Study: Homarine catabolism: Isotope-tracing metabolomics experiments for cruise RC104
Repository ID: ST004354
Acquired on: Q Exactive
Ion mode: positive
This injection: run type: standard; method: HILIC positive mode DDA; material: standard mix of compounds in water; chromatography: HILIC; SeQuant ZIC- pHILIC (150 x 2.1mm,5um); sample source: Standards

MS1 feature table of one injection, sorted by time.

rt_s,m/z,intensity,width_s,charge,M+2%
847,196.975,1.3e4,91,-,-
847,283.954,1.2e4,84,-,-
847,142.048,1.1e4,189,-,-
847,144.102,9.7e3,36,-,-
847,289.958,9.2e3,36,-,-
847,113.071,7.9e3,62,-,-
847,542.940,7.7e3,23,-,-
847,211.108,6.9e3,37,-,-
847,206.102,6.8e3,14,-,-
848,98.080,8.0e3,18,-,-
850,238.951,1.0e4,14,-,-
850,439.994,9.1e3,33,-,-
850,260.912,8.8e3,80,-,-
850,178.123,7.7e3,18,-,-
850,99.092,7.1e3,10,-,-
851,99.056,1.1e4,75,-,-
851,409.984,7.9e3,36,-,-
851,159.016,7.8e3,24,-,-
851,164.981,7.7e3,28,-,-
851,166.082,7.5e3,21,-,-
851,73.078,7.1e3,11,-,-
853,267.976,2.8e4,97,-,-
853,186.944,2.6e4,68,-,-
853,115.060,1.0e4,54,-,-
853,161.999,9.0e3,25,-,-
853,160.023,7.4e3,25,-,-
853,134.096,6.6e3,21,-,-
854,301.986,1.4e4,10,-,-
854,221.987,1.0e4,68,-,-
854,180.998,7.9e3,44,-,-
854,236.897,7.7e3,18,-,-
854,179.054,6.6e3,18,-,-
855,453.974,1.7e4,25,-,-
855,76.076,1.1e4,37,-,-
855,269.974,9.0e3,60,-,-
855,172.958,8.9e3,31,-,-
855,374.962,7.4e3,12,-,-
855,224.037,7.1e3,32,-,-
855,224.987,7.0e3,32,-,-
855,181.994,6.9e3,26,-,-
855,123.066,6.5e3,43,-,-
856,95.086,9.2e3,39,-,-
856,149.014,7.3e3,32,-,-
856,121.076,6.8e3,25,-,-
856,146.081,6.8e3,7,-,-
858,228.232,7.8e3,16,-,-
858,323.934,7.6e3,19,-,-
858,495.883,7.4e3,24,-,-
859,220.920,2.7e4,57,-,-
859,294.979,1.0e4,56,-,-
859,327.944,8.7e3,30,-,-
859,273.127,8.5e3,12,-,-
859,114.066,8.1e3,31,-,-
859,115.060,7.4e3,40,-,-
859,197.129,6.8e3,22,-,-
861,324.968,6.7e3,7,-,-
862,247.960,3.2e4,99,-,-
862,165.051,9.0e3,142,-,-
862,217.107,8.1e3,10,-,-
864,101.079,8.6e3,24,-,-
864,98.080,7.1e3,12,-,-
865,222.953,1.2e4,85,-,-
865,115.557,1.1e4,21,-,-
865,179.010,7.6e3,8,-,-
866,136.950,1.1e4,68,-,-
866,451.894,6.8e3,10,-,-
868,254.966,1.3e4,97,-,-
868,244.935,1.3e4,35,-,-
868,257.986,1.0e4,45,-,-
868,240.986,7.9e3,28,-,-
868,311.955,7.8e3,39,-,-
868,208.170,7.6e3,40,-,-
868,141.022,7.3e3,14,-,-
869,215.089,1.8e4,72,-,-
869,109.102,7.9e3,19,-,-
869,132.077,7.5e3,53,-,-
869,436.342,7.4e3,37,-,-
870,305.936,7.8e3,34,-,-
872,225.984,1.0e4,14,-,-
872,88.088,1.0e4,44,-,-
872,613.159,9.3e3,19,-,-
872,103.087,9.0e3,97,-,-
872,199.180,7.9e3,57,-,-
872,192.954,7.2e3,10,-,-
872,88.088,6.6e3,29,-,-
873,126.128,7.9e3,19,-,-
876,198.009,3.4e4,16,-,-
876,145.985,8.5e3,46,-,-
876,126.035,6.5e3,29,-,-
877,184.181,7.7e3,11,-,-
877,159.016,7.2e3,15,-,-
877,140.017,6.5e3,21,-,-
879,122.688,8.1e3,66,-,-
880,274.932,9.0e3,25,-,-
880,162.128,9.0e3,114,-,-
881,239.922,1.0e4,5,-,-
881,468.905,8.5e3,43,-,-
881,144.102,7.7e3,78,-,-
881,83.086,7.2e3,10,-,-
881,98.985,6.7e3,43,-,-
883,282.969,2.8e4,25,-,-
883,258.955,2.4e4,24,-,-
883,242.977,1.7e4,19,-,-
883,257.920,1.6e4,24,-,-
883,241.943,1.5e4,21,-,-
883,203.998,1.4e4,22,-,-
883,179.005,8.0e3,25,-,-
884,284.967,1.1e4,18,-,-
884,83.536,9.3e3,15,-,-
884,473.964,8.8e3,14,-,-
884,151.096,8.0e3,32,-,-
884,150.027,7.4e3,15,-,-
884,153.051,6.8e3,15,-,-
884,198.128,6.7e3,18,-,-
886,221.008,2.6e4,21,-,-
886,240.957,2.4e4,22,-,-
886,223.945,1.9e4,25,-,-
886,204.995,1.4e4,15,-,-
886,281.936,1.2e4,21,-,-
886,164.981,8.6e3,48,-,-
886,138.931,8.0e3,10,-,-
886,315.959,7.8e3,24,-,-
886,164.177,7.4e3,11,-,-
886,99.100,7.2e3,22,-,-
886,159.169,7.2e3,10,-,-
887,299.981,3.1e4,19,-,-
887,348.967,2.9e4,21,1,-
887,122.968,2.1e4,13,-,-
887,123.112,1.5e4,33,-,-
887,190.972,1.3e4,10,-,-
887,163.956,9.1e3,10,-,-
887,213.925,8.1e3,10,-,-
887,249.996,7.9e3,15,-,-
887,109.102,7.3e3,25,-,-
887,158.154,7.0e3,46,-,-
889,186.016,2.1e4,17,-,-
889,142.939,1.7e4,15,-,-
889,139.988,1.3e4,32,-,-
889,276.965,1.3e4,15,-,-
889,384.934,1.1e4,15,-,-
890,298.947,2.4e4,22,-,-
890,273.012,2.3e4,18,-,-
890,284.004,2.3e4,24,-,-
890,245.024,1.6e4,21,-,-
890,150.979,1.6e4,15,-,-
890,364.945,1.3e4,21,-,-
890,357.971,1.2e4,24,-,-
890,192.006,1.1e4,13,-,-
890,329.953,7.2e3,5,-,-
890,226.180,6.7e3,14,-,-
890,304.977,6.5e3,22,-,-
891,294.994,1.1e4,18,-,-
891,89.071,1.0e4,218,-,-
891,203.007,9.1e3,15,-,-
891,322.946,7.3e3,13,-,-
892,195.025,3.3e4,19,-,-
892,204.995,1.3e4,24,-,-
892,288.990,8.0e3,17,-,-
894,253.015,9.2e3,24,-,-
894,175.123,7.7e3,42,-,-
894,166.073,6.9e3,36,-,-
897,268.993,1.2e4,16,-,-
897,211.003,7.5e3,6,-,-
897,243.207,7.3e3,31,-,-
898,98.080,8.1e3,46,-,-
900,81.521,8.5e3,49,-,-
901,335.003,8.0e3,16,-,-
901,98.989,7.5e3,11,-,-
902,235.056,1.9e4,15,-,-
902,279.046,7.7e3,15,-,-
904,99.041,7.1e3,93,-,-
905,142.123,7.7e3,110,-,-
905,211.108,7.5e3,26,-,-
906,295.024,8.3e3,11,-,-
908,215.089,2.1e4,46,-,-
908,123.394,8.1e3,56,-,-
908,142.003,7.2e3,26,-,-
908,199.181,6.7e3,9,-,-
909,324.217,8.1e3,114,-,-
909,290.269,8.0e3,59,-,-
909,112.051,7.2e3,60,-,-
911,283.954,9.7e3,26,-,-
912,189.207,8.0e3,39,-,-
912,211.952,7.0e3,21,-,-
914,406.917,7.7e3,15,-,-
914,139.105,7.1e3,21,-,-
914,397.971,7.0e3,15,-,-
914,198.128,6.7e3,11,-,-
915,122.969,2.1e4,19,-,-
915,159.016,8.2e3,11,-,-
915,138.932,8.0e3,24,-,-
915,213.925,7.6e3,33,-,-
915,183.034,7.2e3,32,-,-
916,122.970,9.3e3,65,-,-
916,112.088,7.9e3,28,-,-
916,269.974,7.4e3,32,-,-
916,87.056,7.3e3,11,-,-
916,114.066,7.2e3,37,-,-
917,123.032,2.4e4,28,-,-
917,255.962,1.2e4,33,-,-
917,164.054,1.1e4,44,-,-
917,123.113,1.1e4,11,-,-
917,398.968,1.1e4,28,-,-
917,139.008,9.3e3,44,-,-
917,434.929,9.1e3,49,-,-
917,501.914,8.2e3,11,-,-
917,74.093,7.8e3,48,-,-
917,230.084,7.6e3,107,-,-
917,199.169,6.7e3,44,-,-
917,113.100,6.7e3,11,-,-
917,261.018,6.6e3,9,-,-
919,73.078,1.0e4,43,-,-
919,242.020,7.6e3,46,-,-
919,301.952,7.3e3,28,-,-
919,165.147,7.0e3,47,-,-
919,123.066,6.8e3,39,-,-
919,224.987,6.7e3,22,-,-
920,163.956,9.6e3,24,-,-
920,225.984,7.9e3,28,-,-
920,160.097,7.1e3,22,-,-
922,88.089,9.3e3,51,-,-
922,201.001,7.7e3,25,-,-
922,397.971,6.8e3,11,-,-
923,311.966,1.2e4,208,-,-
923,96.045,9.2e3,52,-,-
923,122.688,8.0e3,20,-,-
923,126.035,7.6e3,29,-,-
926,256.030,2.0e4,16,-,-
926,453.974,1.0e4,107,-,-
926,184.037,7.3e3,19,-,-
926,273.940,7.0e3,38,-,-
926,141.022,6.6e3,26,-,-
926,183.160,6.6e3,25,-,-
927,297.057,2.5e4,17,-,-
927,279.046,2.3e4,13,-,-
927,123.112,1.3e4,38,-,-
927,259.963,7.3e3,28,-,-
929,123.049,2.6e4,51,-,-
929,278.012,1.5e4,16,-,-
929,161.999,8.1e3,67,-,-
929,87.056,6.8e3,51,-,-
930,290.269,9.1e3,17,-,-
930,83.056,8.6e3,44,-,-
930,72.078,8.6e3,54,-,-
930,141.005,6.6e3,22,-,-
931,219.047,8.3e3,123,-,-
933,352.980,9.0e3,35,-,-
933,160.012,8.8e3,76,-,-
933,402.000,7.7e3,11,-,-
933,229.199,7.2e3,16,-,-
934,303.959,1.2e4,45,-,-
934,256.976,1.1e4,87,-,-
934,414.980,1.1e4,115,-,-
934,115.059,8.7e3,40,-,-
934,243.207,6.6e3,7,-,-
936,185.026,8.0e3,11,-,-
936,517.891,7.6e3,39,-,-
937,261.018,7.2e3,11,-,-
937,145.985,6.9e3,40,-,-
937,82.053,6.6e3,8,-,-
937,147.008,6.6e3,36,-,-
939,221.987,7.7e3,36,-,-
939,217.107,7.6e3,34,-,-
939,523.896,7.4e3,32,-,-
939,139.050,7.3e3,28,-,-
939,436.342,7.0e3,58,-,-
940,178.159,3.5e4,338,-,-
940,74.101,8.0e3,50,-,-
941,164.080,1.0e4,50,-,-
941,214.109,1.0e4,42,-,-
941,72.085,9.2e3,50,-,-
941,83.066,8.4e3,52,-,-
941,439.994,8.0e3,14,-,-
941,113.115,7.8e3,49,-,-
941,179.010,6.8e3,17,-,-
941,140.126,6.6e3,20,-,-
943,125.082,7.7e3,11,-,-
943,113.100,7.1e3,15,-,-
943,109.102,7.0e3,39,-,-
944,123.032,2.0e4,13,-,-
944,327.944,1.0e4,72,-,-
944,95.546,9.6e3,89,-,-
944,184.181,9.1e3,89,-,-
944,170.027,7.0e3,15,-,-
945,512.895,8.8e3,96,-,-
945,208.170,6.5e3,12,-,-
947,136.950,9.6e3,89,-,-
947,211.108,8.3e3,33,-,-
947,189.207,7.7e3,10,-,-
948,283.954,1.1e4,50,-,-
948,81.521,7.7e3,10,-,-
948,397.971,7.1e3,30,-,-
950,352.980,8.9e3,51,-,-
950,199.181,8.7e3,72,-,-
951,220.920,2.6e4,125,-,-
951,139.028,1.0e4,40,-,-
951,103.087,9.5e3,125,-,-
951,142.004,8.1e3,45,-,-
952,156.983,2.0e4,140,-,-
952,115.557,9.3e3,10,-,-
952,101.079,7.9e3,9,-,-
952,142.002,6.8e3,43,-,-
954,186.185,9.4e3,35,-,-
954,197.128,9.2e3,29,-,-
954,140.017,7.3e3,15,-,-
955,403.938,8.0e3,22,-,-
955,142.123,6.9e3,53,-,-
955,172.958,6.9e3,18,-,-
956,157.080,1.2e4,40,-,-
956,178.123,9.4e3,57,-,-
956,73.078,9.3e3,21,-,-
956,114.066,7.5e3,28,-,-
956,259.984,6.8e3,10,-,-
958,108.056,1.5e4,128,-,-
958,88.089,1.0e4,69,-,-
958,254.966,9.4e3,162,-,-
958,179.064,7.8e3,12,-,-
959,226.180,8.3e3,11,-,-
959,523.895,6.7e3,14,-,-
960,121.973,7.5e3,96,-,-
960,163.075,7.2e3,11,-,-
960,117.066,7.0e3,79,-,-
960,167.013,6.8e3,6,-,-
962,254.999,7.2e3,67,-,-
962,240.986,6.9e3,17,-,-
962,449.911,6.8e3,26,-,-
963,178.969,7.8e3,18,-,-
963,185.026,7.6e3,30,-,-
963,102.067,7.5e3,19,-,-
963,184.037,7.3e3,9,-,-
963,99.100,6.8e3,16,-,-
965,151.096,7.5e3,31,-,-
965,144.102,7.3e3,15,-,-
967,406.917,8.1e3,57,-,-
967,183.160,7.8e3,46,-,-
967,245.969,7.3e3,37,-,-
969,115.557,7.7e3,19,-,-
969,112.088,6.8e3,39,-,-
970,345.916,1.0e4,115,-,-
970,112.051,8.2e3,10,-,-
970,243.008,8.1e3,15,-,-
970,146.081,6.7e3,18,-,-
970,174.124,6.7e3,56,-,-
972,259.984,8.2e3,43,-,-
972,159.016,7.5e3,32,-,-
972,200.997,6.7e3,18,-,-
973,260.912,9.8e3,68,-,-
973,160.023,8.8e3,87,-,-
975,172.958,9.2e3,22,-,-
975,224.987,6.7e3,64,-,-
976,73.077,7.2e3,7,-,-
977,186.185,8.8e3,18,-,-
977,201.001,8.4e3,59,-,-
977,125.082,7.0e3,14,-,-
977,208.170,6.9e3,17,-,-
979,172.152,8.1e3,25,-,-
979,225.984,7.9e3,23,-,-
981,300.965,9.9e3,118,-,-
981,115.059,8.3e3,14,-,-
981,165.051,7.5e3,22,-,-
983,96.045,8.8e3,72,-,-
983,180.998,7.8e3,12,-,-
983,99.041,7.5e3,33,-,-
983,433.933,7.0e3,14,-,-
983,83.536,6.6e3,10,-,-
984,238.942,8.1e3,32,-,-
984,101.079,7.5e3,15,-,-
984,74.131,6.5e3,10,-,-
985,269.974,8.2e3,35,-,-
985,182.165,7.0e3,8,-,-
985,214.939,7.0e3,35,-,-
987,189.207,8.6e3,39,-,-
987,98.985,8.0e3,28,-,-
987,327.944,7.3e3,13,-,-
987,104.037,7.0e3,36,-,-
987,517.891,6.8e3,22,-,-
987,75.094,6.8e3,28,-,-
988,198.009,3.3e4,65,-,-
988,112.051,9.7e3,33,-,-
988,289.958,9.3e3,86,-,-
988,341.938,8.1e3,36,-,-
990,122.970,9.0e3,22,-,-
990,81.521,8.0e3,32,-,-
990,164.177,7.5e3,17,-,-
990,184.181,7.4e3,24,-,-
990,403.938,7.0e3,25,-,-
991,123.112,1.5e4,15,-,-
991,106.053,9.0e3,50,-,-
991,213.924,8.9e3,18,-,-
991,361.919,8.0e3,26,-,-
991,368.958,7.9e3,39,-,-
991,214.254,7.5e3,17,-,-
991,260.912,7.1e3,21,-,-
992,73.078,7.9e3,12,-,-
992,436.342,7.4e3,22,-,-
992,95.546,6.9e3,17,-,-
994,144.037,7.2e3,15,-,-
994,236.897,6.8e3,26,-,-
995,156.003,7.9e3,11,-,-
995,221.987,7.0e3,18,-,-
